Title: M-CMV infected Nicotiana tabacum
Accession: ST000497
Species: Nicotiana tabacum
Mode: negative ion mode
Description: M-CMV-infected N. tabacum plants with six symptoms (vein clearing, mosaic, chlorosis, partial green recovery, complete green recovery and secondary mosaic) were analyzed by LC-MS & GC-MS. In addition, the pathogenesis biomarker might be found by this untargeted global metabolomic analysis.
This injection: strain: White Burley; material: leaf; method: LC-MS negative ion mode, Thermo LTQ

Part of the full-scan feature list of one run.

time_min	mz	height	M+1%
0.55	190.9	7.8e4	7
0.59	132.9	5.1e6	3
0.59	194.9	1.9e5	3
0.59	230.9	1.2e5	-
0.59	92.2	6.3e3	-
0.60	266.8	1.3e5	10
0.60	275.0	1.0e5	9
0.60	115.1	5.7e4	9
0.60	103.1	5.5e4	-
0.60	274.0	2.4e4	-
0.60	145.0	2.2e4	-
0.60	117.2	2.0e4	-
0.60	266.2	1.9e4	-
0.60	112.1	1.2e4	-
0.60	292.9	7.3e3	-
0.61	351.0	1.9e4	-
0.61	422.9	1.5e4	30
0.61	387.0	1.5e4	-
0.61	314.9	1.0e4	-
0.61	308.9	7.8e3	29
0.61	350.1	6.1e3	-
0.61	146.0	5.4e4	-
0.61	173.0	3.1e4	-
0.61	289.0	2.0e4	-
0.61	233.0	1.1e4	-
0.61	305.0	8.4e3	-
0.61	252.9	8.2e3	-
0.61	174.0	7.6e3	-
0.61	302.1	7.3e3	-
0.61	403.0	7.3e3	-
0.61	174.9	6.9e3	-
0.61	445.0	6.7e3	42
0.62	96.9	3.5e5	5
0.62	80.9	9.4e4	5
0.62	209.0	3.1e4	-
0.62	228.9	1.1e4	-
0.62	226.9	1.1e4	-
0.62	207.0	1.0e4	-
0.62	343.0	8.3e3	38
0.62	188.9	8.3e3	-
0.62	341.0	7.5e3	-
0.62	193.0	7.5e3	-
0.62	259.0	7.2e3	-
0.62	327.0	7.0e3	-
0.62	290.9	7.0e3	-
0.62	268.9	6.9e3	-
0.62	201.1	6.5e3	-
0.62	302.9	6.3e3	-
0.62	368.9	6.2e3	-
0.62	306.9	6.0e3	-
0.63	110.9	2.7e4	-
0.63	108.9	2.0e4	-
0.63	136.9	1.3e4	-
0.63	170.9	1.2e4	-
0.63	112.9	1.1e4	-
0.63	215.0	9.9e3	-
0.63	247.0	8.0e3	-
0.63	244.9	7.9e3	-
0.63	264.9	6.4e3	-
0.64	138.0	2.5e4	15
0.64	211.0	7.0e3	-
0.64	212.0	6.9e3	-
0.64	183.0	6.8e3	-
0.65	135.9	5.2e4	-
0.65	210.0	2.4e4	-
0.65	236.9	1.7e4	-
0.65	235.9	1.5e4	-
0.65	337.9	1.0e4	-
0.65	237.9	7.5e3	-
0.65	238.9	7.5e3	28
0.65	234.9	7.1e3	-
0.65	162.9	2.6e5	5
0.65	162.0	9.9e4	-
0.65	125.0	8.8e4	5
0.65	131.0	4.6e4	-
0.65	263.9	4.5e4	-
0.65	262.9	3.2e4	-
0.65	261.9	2.5e4	-
0.65	147.1	2.4e4	-
0.65	108.0	2.0e4	-
0.65	364.8	1.9e4	-
0.65	363.8	1.6e4	-
0.65	362.7	1.4e4	-
0.65	437.7	8.4e3	-
0.65	566.7	8.3e3	53
0.65	266.0	8.2e3	-
0.65	130.1	8.2e3	-
0.65	565.8	7.1e3	-
0.65	501.7	6.6e3	-
0.65	467.8	6.2e3	-
0.65	538.5	6.0e3	-
0.66	124.0	2.6e5	-
0.66	260.9	2.0e4	-
0.66	361.7	9.1e3	-
0.66	246.0	7.2e3	-
0.67	145.1	3.7e4	-
0.67	287.0	9.9e3	-
0.67	249.1	1.6e5	8
0.67	411.1	2.3e4	18
0.67	285.9	2.1e4	-
